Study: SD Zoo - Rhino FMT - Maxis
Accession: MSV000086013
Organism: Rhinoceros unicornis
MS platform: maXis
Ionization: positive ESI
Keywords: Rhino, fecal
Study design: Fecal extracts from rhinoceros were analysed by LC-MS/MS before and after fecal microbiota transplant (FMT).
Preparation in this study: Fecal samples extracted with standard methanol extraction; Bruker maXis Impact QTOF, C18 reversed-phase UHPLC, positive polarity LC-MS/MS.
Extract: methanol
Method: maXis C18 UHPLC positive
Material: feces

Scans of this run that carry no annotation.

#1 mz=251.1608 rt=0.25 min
#1 136.0633,100
#2 150.0556,80
#3 174.9860,52
#4 137.0456,47
#5 136.9326,44
#6 156.9748,44
#7 154.9419,35
#8 129.0054,34
#9 138.9648,30
#10 186.1145,29
#11 147.0137,29
#12 172.9532,29
#13 143.0195,28
#14 119.0193,28

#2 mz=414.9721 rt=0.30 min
#1 214.9637,100
#2 196.9521,79
#3 254.9514,39
#4 136.9310,35
#5 232.9709,30
#6 172.9550,28
#7 256.9413,25
#8 120.9669,21
#9 218.9299,21
#10 154.9438,18
#11 274.9798,18
#12 236.9411,17
#13 190.9638,13
#14 256.9727,12

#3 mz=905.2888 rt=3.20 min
#1 905.2882,100
#2 285.1321,5

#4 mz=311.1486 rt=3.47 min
#1 247.0761,100
#2 123.0447,25
#3 265.0872,16
#4 248.0795,16
#5 219.0797,11
#6 107.0502,8
#7 293.0787,7
#8 254.1796,6
#9 218.0716,5
#10 171.0473,4
#11 145.0637,4
#12 309.2252,4
#13 121.0288,4
#14 147.0487,4

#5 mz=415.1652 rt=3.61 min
#1 245.0702,100
#2 227.0601,65
#3 263.0813,65
#4 246.0728,14
#5 264.0833,13
#6 209.0490,10
#7 189.0445,8
#8 228.0701,4
#9 413.2130,4
#10 415.1682,4
#11 281.0947,3
#12 413.2535,3
#13 247.0717,3
#14 123.0417,3

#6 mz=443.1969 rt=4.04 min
#1 277.0963,100
#2 259.0865,92
#3 241.0749,41
#4 160.0959,21
#5 223.0641,14
#6 123.0439,14
#7 443.1963,13
#8 278.1024,12
#9 177.0534,9
#10 302.2011,9
#11 260.0881,8
#12 242.0832,8
#13 295.1076,8
#14 441.2472,6

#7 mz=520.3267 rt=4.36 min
#1 520.3259,100
#2 477.1171,6
#3 502.3227,6
#4 325.0755,6
#5 343.0855,6
#6 181.0872,6
#7 137.0539,5
#8 402.2741,4
#9 348.2245,4
#10 133.0990,4
#11 177.1277,4
#12 421.2786,4
#13 151.0733,4
#14 430.2125,4

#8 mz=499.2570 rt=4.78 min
#1 305.1279,100
#2 287.1180,56
#3 269.1051,47
#4 306.1302,18
#5 323.1407,18
#6 499.2584,12
#7 288.1217,10
#8 237.1118,8
#9 195.1019,6
#10 251.0981,5
#11 123.0418,5
#12 270.1124,5
#13 331.0900,5
#14 257.1088,4

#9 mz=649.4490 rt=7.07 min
#1 649.4498,100
#2 237.1103,3
#3 647.3185,3
#4 647.4119,3
#5 255.1286,3
#6 181.0838,2
#7 213.0471,2
#8 311.1452,2

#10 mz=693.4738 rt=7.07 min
#1 693.4777,100
#2 237.1117,8
#3 181.0833,5
#4 479.2494,4
#5 377.1566,4
#6 123.0840,4
#7 137.0571,4

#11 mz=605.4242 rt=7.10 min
#1 605.4228,100
#2 123.0425,9
#3 323.1492,7
#4 121.1013,6
#5 603.3533,5
#6 197.0780,5
#7 319.2196,4
#8 603.2168,4
#9 223.0906,4
#10 237.1132,4
#11 343.2197,4
#12 325.1650,4
#13 179.1068,3

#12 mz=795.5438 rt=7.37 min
#1 795.5438,100
#2 123.0392,5
#3 295.1518,5
#4 251.1350,5
